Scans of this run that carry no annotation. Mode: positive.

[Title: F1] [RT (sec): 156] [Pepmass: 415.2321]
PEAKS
84.0751:87
86.0915:351
110.0655:71
115.0810:63
116.0640:880
120.0745:92
129.0943:209
153.0940:68
159.1043:411
160.1078:79
169.0894:63
173.1194:435
174.1252:96
183.1024:999
184.1066:68
187.0985:123
201.1131:580
209.0837:84
215.1275:165
254.1701:67
282.1656:313
283.1681:68

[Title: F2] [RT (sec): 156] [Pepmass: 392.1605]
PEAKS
84.0389:205
110.0656:212
120.0747:582
127.0785:166
129.0947:157
136.0663:136
143.1079:100
155.0750:123
166.0771:168
169.1234:131
177.0360:110
181.0874:999
182.0864:112
183.1026:106
199.0967:229
200.0627:101
209.0815:325
210.0807:95
227.0922:106
229.1061:92
263.1233:499
264.1279:93

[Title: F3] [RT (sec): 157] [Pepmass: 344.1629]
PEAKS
84.0773:198
86.0916:573
110.0624:372
116.0638:862
120.0738:285
129.0945:814
130.0604:224
133.0698:345
141.0146:273
141.0957:216
142.0777:312
155.1080:332
158.0512:406
159.0239:260
173.0601:223
177.0338:502
178.0544:197
187.0983:466
195.0436:360
201.1126:999
254.1376:313
326.1292:203

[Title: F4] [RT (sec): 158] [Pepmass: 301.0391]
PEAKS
84.0711:215
100.0661:145
120.0676:173
129.0868:297
141.0063:759
141.0923:165
159.0150:841
159.0715:137
166.0541:265
167.0408:176
174.9817:183
177.0233:999
178.0264:235
183.0648:223
192.9956:314
195.0316:891
197.9976:196
211.0646:443
216.0073:318
239.0538:322
283.0724:294
301.0394:520

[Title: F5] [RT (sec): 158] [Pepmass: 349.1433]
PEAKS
84.0712:105
86.0851:158
96.0362:144
110.0575:145
120.0668:483
129.0880:114
130.0706:145
136.0599:128
159.0600:102
175.0960:91
177.0048:88
180.0541:105
189.0821:91
192.0534:93
197.0781:93
212.0559:110
226.1313:89
232.1199:116
248.0549:99
265.0894:151
279.0646:93
349.1414:999

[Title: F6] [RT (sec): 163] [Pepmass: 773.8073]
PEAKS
84.0725:539
127.0772:475
129.0905:484
136.0514:458
138.0444:547
155.0679:869
171.0639:999
172.0958:381
173.1144:961
189.0724:944
201.1075:498
204.0702:401
217.0620:419
226.0999:426
242.0949:524
244.0726:528
286.1161:482
300.0974:420
318.0925:607
325.1248:370
358.1661:639
682.2750:596

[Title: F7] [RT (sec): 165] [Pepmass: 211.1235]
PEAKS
86.0878:146
98.0490:138
99.0591:57
110.0487:60
112.0142:63
114.0789:216
126.0643:78
137.0578:52
138.1138:368
139.1184:77
153.0512:308
154.0590:999
155.0599:103
155.1401:155
165.0639:44
166.1084:52
167.0421:65
183.1318:233
184.1356:62
185.0508:48
194.0987:91
211.1232:360

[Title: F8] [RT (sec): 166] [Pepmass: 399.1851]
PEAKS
84.0335:132
84.0715:249
86.0882:158
110.0601:148
116.0587:164
120.0713:162
126.0782:135
129.0892:999
136.0603:143
139.0732:144
143.0682:252
143.1029:140
155.0665:181
171.0599:239
171.0970:355
199.0881:207
201.1020:155
226.0953:217
227.0807:313
245.0906:188
266.1626:192
284.1699:250

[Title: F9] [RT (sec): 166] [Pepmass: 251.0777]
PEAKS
88.0375:57
91.0434:90
94.0558:141
98.9978:99
118.0542:123
120.0328:422
120.0678:139
125.0224:88
132.0315:143
136.0621:187
140.0995:77
140.1153:56
145.0636:50
146.0454:999
147.0485:190
149.0586:53
150.0422:95
165.0504:55
174.0381:195
183.0278:57
192.0447:62
207.0596:54

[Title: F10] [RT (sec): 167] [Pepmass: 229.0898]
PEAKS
84.0323:104
84.0699:122
86.0818:110
98.0107:488
104.0460:146
107.0402:104
113.0468:106
115.0356:148
124.0605:118
148.0796:104
154.0464:590
157.0411:116
165.0140:110
180.0421:247
181.0519:999
182.0606:303
183.0901:201
184.0595:155
195.0298:112
199.0611:315
200.0658:409
227.0471:152

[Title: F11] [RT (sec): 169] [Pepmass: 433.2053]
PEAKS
84.0340:73
84.0688:58
86.0838:188
101.0580:138
102.0407:54
116.0523:62
120.0641:139
129.0848:202
142.1049:119
143.1007:82
157.1142:64
159.0527:93
169.1123:58
175.0944:79
187.1187:999
188.1220:68
197.1004:64
215.1082:206
216.1106:59
219.1037:108
226.0924:58
263.1028:82

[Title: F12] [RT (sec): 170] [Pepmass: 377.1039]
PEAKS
116.0581:115
120.0670:283
129.0869:44
172.0678:203
198.0439:91
200.0584:98
216.0521:111
235.0807:108
243.0611:999
244.0638:136
359.0937:60
377.1036:241

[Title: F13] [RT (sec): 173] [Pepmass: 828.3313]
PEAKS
102.0434:87
115.0762:122
127.0751:122
129.0900:127
155.0689:126
171.0615:256
183.1296:118
187.0908:101
189.0704:261
226.1015:92
238.0961:82
242.0930:93
244.1073:125
268.1051:136
286.1491:261
353.1864:96
381.1831:132
456.2053:999
457.2088:306
474.1581:332
826.3338:86
828.3316:508

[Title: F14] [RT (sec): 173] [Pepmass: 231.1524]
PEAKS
86.0891:999
87.0928:108
93.0380:92
93.0514:115
98.0153:662
100.0310:105
110.0624:97
118.0751:104
119.0507:94
125.0377:212
125.0626:95
129.0885:94
130.0549:146
135.0053:102
144.0704:95
144.9570:108
151.0754:95
190.0659:162
191.0208:97
228.0132:94
228.9928:98
229.1183:117

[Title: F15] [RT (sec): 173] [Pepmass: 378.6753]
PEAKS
84.0733:189
110.0626:999
116.0606:113
120.0712:902
121.0733:96
129.0918:515
130.0562:100
132.0687:79
166.0495:232
166.0745:80
176.1042:149
178.1178:135
223.1406:114
226.1006:131
234.1051:160
235.0923:330
244.1106:117
251.1296:204
263.1175:326
336.1351:102
351.2255:94
364.1419:89

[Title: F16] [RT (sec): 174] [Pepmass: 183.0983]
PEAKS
97.9658:503
98.9781:474
103.0476:452
112.1073:437
113.0015:525
115.0456:751
118.0586:583
120.0715:561
122.0861:466
126.0204:532
128.9810:591
130.0509:474
131.9648:539
138.0387:583
142.0562:999
152.0592:963
152.0837:437
155.0521:459
156.0532:474
166.0567:882
168.0513:838
169.0524:437

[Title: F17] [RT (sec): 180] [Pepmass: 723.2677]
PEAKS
129.0897:154
141.0898:145
143.0669:154
155.0664:214
169.1186:246
171.0613:155
183.1330:232
197.1109:459
211.1251:149
280.1404:347
310.1845:146
316.1223:212
351.2085:185
379.2001:553
429.1972:187
478.2561:222
526.2413:506
527.2383:180
624.2057:220
625.2984:444
626.3006:161
723.2667:999

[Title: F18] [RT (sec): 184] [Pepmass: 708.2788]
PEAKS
84.0735:294
86.0525:309
86.0886:245
110.0620:253
115.0772:339
120.0699:504
127.0746:717
129.0917:452
141.0893:300
143.0690:386
155.0686:999
171.0631:663
183.1339:346
189.0721:468
212.0886:440
226.1005:584
230.0940:245
242.0950:367
268.1086:426
311.1403:258
417.1783:258
563.2045:241

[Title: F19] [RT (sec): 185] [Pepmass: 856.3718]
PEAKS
127.0766:46
155.0705:119
186.1092:110
214.1024:63
247.1092:52
256.1090:48
284.1024:586
285.1042:88
369.1837:224
383.1626:46
397.1762:491
398.1791:112
468.2425:61
496.2369:265
497.1947:50
497.2401:79
610.2694:133
643.2780:999
644.2806:340
645.2839:75
709.3305:72
856.3724:238

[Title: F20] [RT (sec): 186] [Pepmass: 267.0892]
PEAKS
91.0438:92
103.0427:118
107.0447:86
117.0575:184
120.0690:267
122.0640:117
122.9808:92
128.0514:97
129.0350:87
130.0565:137
131.0412:89
136.0514:111
138.0455:90
143.0628:163
144.0696:999
145.0721:110
153.0534:121
155.0435:116
171.0578:97
186.0689:93
203.1389:96
257.1047:91

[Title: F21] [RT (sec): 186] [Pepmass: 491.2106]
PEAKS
102.0458:59
110.0621:41
120.0708:161
136.0661:44
154.0606:73
166.0736:72
181.0818:126
201.1072:226
209.0745:93
211.1281:42
217.1162:133
229.0993:81
244.1091:46
245.1091:431
246.1122:103
263.1183:999
264.1214:140

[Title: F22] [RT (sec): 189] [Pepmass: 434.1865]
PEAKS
84.0735:205
110.0619:944
120.0708:328
129.0914:999
156.0638:111
166.0458:322
176.1031:247
178.1201:99
181.0470:117
207.1334:153
217.1166:107
223.1382:120
226.0995:230
234.1040:120
235.1006:101
244.1101:132
251.1301:135
263.1172:716
264.1209:103
279.1232:101
351.2204:113
364.1456:102

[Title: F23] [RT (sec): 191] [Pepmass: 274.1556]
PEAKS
84.0755:55
86.0882:121
98.0522:138
103.0453:72
110.0637:54
115.0775:999
116.0809:55
127.0757:62
132.0905:140
143.0713:223
144.0727:41
156.0541:40
159.0780:44
211.1282:112
222.0263:46
231.1535:50
232.1568:44
239.9948:77

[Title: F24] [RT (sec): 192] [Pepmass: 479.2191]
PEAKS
115.0775:398
120.0711:126
129.0934:147
181.0833:807
182.0858:128
183.1347:223
195.0983:102
198.1091:230
209.0768:909
217.1015:836
218.1044:104
226.1012:999
227.1046:168
278.1288:97
296.1377:155
314.1474:683
315.1488:140
323.1479:211
406.1779:118
408.2272:140
434.1703:217
436.2198:227

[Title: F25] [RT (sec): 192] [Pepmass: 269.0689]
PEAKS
84.0765:281
91.0469:382
120.0689:283
124.9960:390
132.0701:323
140.0586:603
149.0942:331
151.0412:311
155.1077:536
157.9992:368
170.0468:328
172.1008:376
181.0613:303
181.1199:825
195.0762:289
208.0358:289
221.0508:292
225.0834:634
227.0639:281
227.1196:286
267.0904:331
269.0680:999

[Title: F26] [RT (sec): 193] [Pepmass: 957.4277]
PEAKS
217.1018:83
226.1012:157
314.1469:999
315.1490:149
323.1458:58
406.1773:52
434.1692:230
435.1711:70
436.2211:104
524.2656:70
531.2144:101
616.2966:89
644.2876:165
645.2904:75
957.4269:42

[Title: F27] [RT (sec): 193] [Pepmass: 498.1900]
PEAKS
120.0705:453
129.0912:386
159.0795:586
160.0809:282
181.0821:322
188.0565:973
189.0607:656
201.0875:637
202.0901:337
205.0858:330
206.0831:320
209.0727:477
213.1072:314
255.0514:387
399.1509:492
399.6521:366
424.6675:297
447.6701:824
448.1707:417
467.1936:999
467.6951:382
498.1917:385

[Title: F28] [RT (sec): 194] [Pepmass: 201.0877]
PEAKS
70.0586:56
115.0453:431
116.0474:119
117.0483:355
118.0541:105
130.0547:743
131.0595:106
132.0708:999
133.0734:135
134.0841:80
140.0402:115
142.0533:370
143.0624:80
144.0536:68
157.0654:74
158.0715:139
159.0800:466
160.0403:52
160.0643:109
160.0817:98
169.0483:65
171.0774:76

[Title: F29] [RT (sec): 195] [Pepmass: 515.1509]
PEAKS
86.0901:60
129.0925:44
130.0405:47
148.0494:118
157.0484:40
175.0583:46
183.1351:134
184.0936:63
203.0512:44
211.1283:44
212.0876:325
235.0750:95
268.1439:44
269.0697:999
270.0729:128
309.1312:50

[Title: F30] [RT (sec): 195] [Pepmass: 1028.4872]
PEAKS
183.1487:116
212.1031:349
213.1056:70
309.1542:110
394.2452:73
413.2019:61
422.2372:269
423.2409:64
502.2506:999
503.2519:250
504.2575:63
527.2446:70
566.2907:60
624.2964:100
713.3442:686
714.3471:297
715.3522:61
737.3801:213
738.3821:83
794.4016:77
881.4315:115
1028.4882:827

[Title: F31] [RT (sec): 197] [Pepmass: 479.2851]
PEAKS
110.0759:118
115.0932:473
116.0777:154
120.0883:392
129.1111:169
136.0832:134
142.1305:113
159.1002:116
181.1084:985
183.1603:306
198.1360:383
199.1224:114
209.1046:585
217.1323:999
226.1336:909
227.1331:114
235.1250:110
296.1805:233
314.1904:436
323.1897:206
434.2265:121
436.2831:127

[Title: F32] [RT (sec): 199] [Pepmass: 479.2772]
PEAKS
86.1001:200
101.0759:161
110.0760:230
115.0927:531
120.0852:527
129.1100:206
130.0573:158
136.0815:253
181.1066:797
183.1572:240
197.1353:162
198.1333:287
209.1023:949
210.1053:196
217.1280:999
218.1339:226
226.1290:780
314.1856:518
323.1902:253
324.1797:176
406.2248:159
434.2258:168

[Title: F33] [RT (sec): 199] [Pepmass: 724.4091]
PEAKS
84.0844:43
86.0634:42
86.1008:41
102.0589:46
116.0768:41
120.0859:50
129.1077:117
155.0886:83
171.0854:107
183.1583:41
186.1324:40
189.0966:69
209.1005:42
217.1446:124
226.1316:41
228.1470:53
245.1407:71
348.1807:116
365.2092:74
445.2377:40
627.3589:50
724.4117:999

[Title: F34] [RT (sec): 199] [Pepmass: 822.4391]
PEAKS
86.0635:328
86.1014:321
120.0855:422
127.0930:369
129.1089:988
155.0894:478
169.1402:292
171.0859:999
183.1589:367
188.1145:260
189.0969:259
201.1332:272
212.1140:396
213.1299:289
226.1305:528
231.1236:257
242.1235:275
244.1454:293
286.1522:289
300.1708:354
312.1691:350
822.4381:392

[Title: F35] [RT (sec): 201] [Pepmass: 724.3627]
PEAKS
86.0940:144
110.0686:90
115.0842:100
116.0660:122
120.0785:162
127.0834:149
129.0996:323
155.0783:101
171.0731:225
186.1198:106
187.0719:111
189.0843:157
190.0897:97
201.1190:186
217.1289:107
226.1146:216
244.1293:103
270.1044:97
284.1345:95
348.1609:205
365.1855:105
724.3641:999

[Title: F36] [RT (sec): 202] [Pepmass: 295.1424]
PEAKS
84.0737:299
103.0451:189
110.0644:213
119.0387:241
120.0724:351
130.0551:334
132.0748:209
136.0653:362
137.0632:259
159.0776:263
160.0664:167
160.9630:165
167.9965:167
180.0185:167
182.0680:817
231.1087:209
233.1621:252
251.1280:228
255.1542:230
267.0511:173
293.1094:167
295.1419:999

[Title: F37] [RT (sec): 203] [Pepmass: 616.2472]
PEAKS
86.0530:645
86.0897:699
102.0458:368
115.0777:424
116.0623:562
120.0735:862
129.0925:891
155.0719:510
171.0652:717
183.1341:572
186.1117:517
189.0726:541
201.1085:489
212.0873:999
215.1229:446
217.1175:540
226.1029:410
244.1107:383
286.1540:381
302.1521:415
520.1774:498
521.1777:412

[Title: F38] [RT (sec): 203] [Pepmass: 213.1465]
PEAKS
84.9564:114
86.0936:87
98.0890:159
100.0687:205
113.0268:377
114.0323:93
114.0845:408
126.0840:104
130.0553:119
140.1339:999
141.1383:191
167.1413:116
168.0748:92
168.1265:81
185.0566:102
185.1528:155
193.0673:102
194.0826:166
195.0781:137
196.0882:128
211.1055:84
213.1440:117

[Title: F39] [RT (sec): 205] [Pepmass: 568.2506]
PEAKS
169.1200:999
170.1229:99
195.0604:42
197.1124:328
198.1150:42
213.0694:49
231.1513:78
241.0621:99
255.0765:59
292.1051:48
328.1959:288
329.1985:49
338.1067:270
339.1098:54
409.1742:92
437.1664:49

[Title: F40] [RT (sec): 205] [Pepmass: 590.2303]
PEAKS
150.0408:23
169.1201:40
235.0492:22
237.1018:155
238.1041:25
263.0422:41
350.1763:329
351.1784:56
360.0868:28
378.0961:139
431.1532:60
459.1470:34
477.1556:468
478.1590:97
479.1605:21
590.2302:999

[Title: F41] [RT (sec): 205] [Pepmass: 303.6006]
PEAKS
84.0375:245
139.9896:717
144.0914:187
152.0577:452
154.0059:174
158.0001:440
158.9837:180
188.0440:208
207.0623:270
223.0197:999
224.0379:171
232.1612:176
237.0361:200
241.0289:348
251.0125:485
269.0211:973
270.0885:170
271.0750:287
279.0051:229
287.0313:317
289.0822:202
297.0160:528

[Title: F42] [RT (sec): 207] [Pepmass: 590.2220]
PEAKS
110.0597:39
120.0694:47
127.0745:75
129.0901:73
136.0611:39
169.1183:48
189.0683:45
226.0961:48
230.0977:38
235.0475:52
237.0974:216
238.0986:40
263.0392:61
350.1705:353
351.1743:99
378.0910:135
379.0948:43
431.1495:71
477.1493:495
478.1530:116
538.2110:41
590.2213:999

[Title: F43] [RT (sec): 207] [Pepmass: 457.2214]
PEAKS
84.0712:55
86.0876:212
110.0624:56
116.0591:208
120.0693:53
126.0763:49
129.0898:166
155.1031:133
157.1197:43
182.0668:50
184.0831:41
197.1090:46
198.1071:45
201.1034:999
202.1067:106
215.1142:41
229.0951:289
229.1319:159

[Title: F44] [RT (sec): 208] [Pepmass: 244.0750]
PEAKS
84.0382:64
85.0347:83
97.0569:107
107.0753:102
111.9975:73
113.0243:115
113.0966:174
114.0997:89
118.0607:66
120.0717:135
123.0628:62
124.0996:98
130.0543:65
134.8617:67
141.0905:374
152.0935:78
156.0589:64
169.1220:283
197.1112:999
198.1165:80
200.1142:74
227.0589:69

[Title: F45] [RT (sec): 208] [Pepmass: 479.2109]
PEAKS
86.0876:75
110.0628:83
116.0606:49
120.0707:579
121.0731:81
129.0922:76
136.0631:54
143.1055:54
155.0717:45
159.0799:70
187.1293:57
197.1151:45
209.0770:54
217.1383:96
218.0636:65
235.0889:999
236.0922:156
244.0730:77
256.0760:67
263.0809:277
264.0839:117
334.1508:47

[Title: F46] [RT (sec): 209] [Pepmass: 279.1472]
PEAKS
86.0891:625
90.9499:120
109.0695:129
120.0700:999
130.0143:168
130.0586:237
135.9628:149
138.0382:138
138.1129:124
143.0605:197
149.0416:145
150.9698:195
151.0431:138
155.1036:124
165.0494:138
174.0371:152
181.0194:122
191.0745:129
201.0360:154
206.0471:126
208.0424:179
209.1346:131

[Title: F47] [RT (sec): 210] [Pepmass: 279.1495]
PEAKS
86.0885:396
94.0768:141
103.0455:151
110.0640:173
117.0645:135
120.0722:999
121.0765:171
124.0782:174
130.0517:176
140.0106:124
144.0681:177
146.0488:160
150.0138:126
161.0934:176
166.0746:196
168.0936:119
169.9777:122
191.0725:177
201.0339:198
231.0968:137
249.1210:152
262.1075:121

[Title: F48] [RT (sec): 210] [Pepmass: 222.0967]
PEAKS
93.0596:43
103.0466:204
118.0528:46
119.0613:45
120.0713:999
121.0746:155
131.0389:41
166.0727:47
209.0674:52

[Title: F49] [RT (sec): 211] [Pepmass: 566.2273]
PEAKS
104.0457:99
120.0727:389
132.0568:610
155.1078:516
156.1110:65
174.1157:71
177.0911:274
189.0578:175
203.1084:999
204.1107:100
205.0862:73
231.1017:496
232.1032:80
279.1148:141
288.1194:453
305.1466:105
308.1215:111
333.1409:62
336.1165:94
407.1844:275
408.1871:86
435.1763:80

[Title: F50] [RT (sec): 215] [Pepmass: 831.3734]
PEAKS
86.0927:663
102.0506:341
120.0758:225
129.0992:549
148.0557:429
155.0773:368
171.0710:322
186.0836:275
186.1168:225
189.0776:254
199.1747:350
211.0888:681
215.1341:295
226.1142:272
228.1273:252
261.1365:999
356.2136:224
374.2155:224
459.2072:224
645.2736:238
701.3270:319
800.4085:245

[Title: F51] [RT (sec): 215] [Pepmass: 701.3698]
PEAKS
84.0786:101
101.0643:77
110.0667:94
120.0748:151
127.0835:79
129.0977:459
143.0753:109
155.0780:168
171.0740:173
172.1015:93
183.1433:140
186.1203:95
187.1100:91
197.1228:85
201.1161:82
226.1109:126
226.1498:106
243.1366:84
286.1330:107
310.2003:80
494.2264:88
701.3715:999

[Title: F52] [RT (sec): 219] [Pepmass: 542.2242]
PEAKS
84.0723:300
102.0443:188
115.0755:270
120.0699:630
129.0909:573
136.0629:647
169.1193:505
181.0788:245
197.1110:373
217.1135:495
226.1335:561
233.1084:198
240.1122:195
245.0708:240
245.1088:282
255.0904:197
261.0961:189
263.1157:999
264.1170:205
326.1405:208
341.1530:213
405.1453:197

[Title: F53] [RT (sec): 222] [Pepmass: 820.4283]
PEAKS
116.0662:91
129.0984:86
136.0703:79
171.0690:77
183.1444:153
189.0807:92
213.1501:69
228.1263:170
266.1044:281
327.1945:93
351.1923:887
352.1931:227
379.1856:817
380.1892:190
381.1895:66
450.2569:419
451.2585:94
478.2508:999
479.2530:341
591.3312:289
592.3321:67
803.3956:76

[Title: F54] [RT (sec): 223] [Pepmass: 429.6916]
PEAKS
84.0797:141
110.0675:130
120.0759:431
129.0971:205
136.0721:188
170.0869:109
178.0904:172
266.1180:138
268.1389:109
281.1483:195
301.1461:441
323.6551:139
324.1546:175
336.6617:999
337.1625:243
337.6641:139
349.6517:119
358.1685:182
372.6534:220
373.1536:120
381.1730:163
383.1765:139

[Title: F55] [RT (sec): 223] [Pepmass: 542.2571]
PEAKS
84.0786:217
86.0932:310
102.0534:245
120.0761:437
129.0969:919
136.0710:999
169.1273:237
170.0571:238
173.0865:595
183.1439:221
185.0835:191
186.1233:294
201.1161:375
219.1384:193
233.1014:201
253.0912:186
263.1302:333
267.1227:198
281.1357:264
283.1355:463
312.1371:202
341.1688:203

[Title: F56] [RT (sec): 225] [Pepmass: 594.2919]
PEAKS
115.0825:322
120.0782:214
133.0262:180
150.0545:374
173.1224:150
181.0920:966
182.0961:152
183.1434:193
195.1100:152
198.1184:444
199.1030:200
209.0856:604
211.1387:150
226.1118:999
278.1423:526
296.1511:364
306.1364:160
323.1618:337
434.1908:369
436.2415:310
531.2402:146
544.2621:430

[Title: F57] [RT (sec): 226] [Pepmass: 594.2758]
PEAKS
115.0793:568
120.0742:134
133.0230:152
150.0496:426
171.1023:151
181.0878:591
183.1398:177
198.1127:368
199.0965:178
209.0801:693
226.1058:999
249.1107:156
278.1339:389
296.1418:297
306.1279:149
323.1543:306
395.2089:168
406.1843:230
434.1780:320
435.1810:177
436.2294:212
544.2469:354

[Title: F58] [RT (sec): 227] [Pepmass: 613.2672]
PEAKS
120.0760:421
129.0991:562
169.1292:225
181.0917:392
197.1252:201
209.0879:434
217.1275:578
226.1492:352
263.1313:999
264.1365:214
389.2052:234
453.1979:256
467.2080:228
475.2128:246
502.7279:238
524.7428:343
525.2460:203
525.7413:300
547.7469:655
548.2501:360
589.2707:200
613.2645:660

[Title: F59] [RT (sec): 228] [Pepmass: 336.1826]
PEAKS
87.0967:48
109.0989:46
110.0971:45
120.0774:999
121.0768:82
122.0263:50
130.0620:172
141.1081:44
144.0759:96
145.0768:67
147.0902:52
159.1110:46
170.0500:49
171.2186:48
177.0985:138
187.0563:50
229.0976:44
237.0729:44
241.1614:50
288.1968:48
291.1301:55
302.0748:48

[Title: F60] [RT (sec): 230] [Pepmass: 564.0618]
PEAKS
84.0424:121
84.0790:231
86.0925:265
100.0719:197
102.0526:110
120.0776:182
129.0989:999
136.0719:148
143.1141:223
148.0540:133
155.0770:128
169.1281:141
171.1084:189
185.1610:154
212.0977:104
215.1324:108
226.1493:657
228.1268:177
256.1595:107
259.1192:100
276.1480:257
325.2151:149

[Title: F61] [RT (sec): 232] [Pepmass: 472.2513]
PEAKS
84.0417:245
110.0679:296
120.0797:397
129.1008:332
146.0937:168
156.0761:232
159.0697:174
161.0610:170
171.0732:182
189.0824:267
213.1204:241
218.1152:205
222.0997:194
222.1186:165
231.0920:180
251.0740:243
262.1167:173
281.1286:183
338.1543:202
454.1903:171
469.7527:165
472.2522:999

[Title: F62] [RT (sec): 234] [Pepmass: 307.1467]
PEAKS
84.0748:43
92.0440:106
92.0578:44
108.0379:528
110.0283:42
112.0692:61
113.0714:42
120.0723:48
127.0430:91
141.0461:66
154.0531:149
155.0612:57
156.0031:361
156.0686:999
173.0508:235
194.0650:42
218.0131:166
221.0874:42
230.0696:86
245.0882:195
307.1500:42

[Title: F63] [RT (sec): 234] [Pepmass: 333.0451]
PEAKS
84.0749:84
86.0895:99
100.9842:76
109.0406:90
111.0623:72
111.0979:72
121.0196:74
142.9952:67
147.0215:85
156.0700:207
157.0693:100
165.9876:74
174.0809:68
202.0238:111
202.0943:117
207.0414:71
207.0844:69
212.0206:84
260.1164:89
269.1229:72
270.0750:75
333.0443:999

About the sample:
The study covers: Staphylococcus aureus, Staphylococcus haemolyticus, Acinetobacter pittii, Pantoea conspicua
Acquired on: maXis
Method: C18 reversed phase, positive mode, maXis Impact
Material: bacterial isolate extract
Extract: 50% methanol
Title: Metabolome vs Metagenome Project
Tags: Bacteria, ISS
Repository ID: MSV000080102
